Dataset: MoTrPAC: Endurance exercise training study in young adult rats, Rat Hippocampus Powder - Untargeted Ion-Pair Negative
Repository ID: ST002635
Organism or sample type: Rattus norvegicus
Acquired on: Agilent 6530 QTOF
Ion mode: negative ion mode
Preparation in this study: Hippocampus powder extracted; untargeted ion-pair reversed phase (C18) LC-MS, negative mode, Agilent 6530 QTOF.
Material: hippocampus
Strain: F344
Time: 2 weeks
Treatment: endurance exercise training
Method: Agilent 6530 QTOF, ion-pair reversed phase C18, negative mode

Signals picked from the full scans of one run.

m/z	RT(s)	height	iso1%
969.157	897	1.3e3	-
1054.131	897	1.2e3	-
435.180	897	1.1e3	-
776.174	897	1.1e3	-
528.434	897	9.7e2	-
701.298	897	8.8e2	-
1052.259	898	3.9e3	56
1152.501	898	2.6e3	63
1025.486	898	2.6e3	57
799.216	898	2.0e3	71
446.255	898	1.9e3	-
1010.068	898	1.7e3	-
1172.564	898	1.4e3	-
1074.237	898	1.2e3	-
558.253	898	1.0e3	-
475.292	898	1.0e3	-
143.981	898	9.9e2	-
1023.467	898	8.5e2	-
1043.532	899	3.5e3	47
494.260	899	2.8e3	-
755.156	899	2.6e3	54
840.125	899	2.2e3	-
1128.503	899	1.9e3	-
664.240	899	1.7e3	-
667.209	899	1.6e3	-
769.270	899	1.4e3	-
925.095	899	1.4e3	37
656.782	899	1.3e3	-
528.269	899	1.3e3	-
1180.007	899	1.2e3	-
854.436	899	1.1e3	-
608.277	899	1.0e3	-
604.357	900	2.8e3	-
570.288	900	2.3e3	-
769.326	900	1.4e3	-
973.372	900	9.3e2	-
882.467	901	1.3e3	-
656.423	902	2.3e3	-
967.510	902	1.2e3	-
568.313	902	8.9e2	-
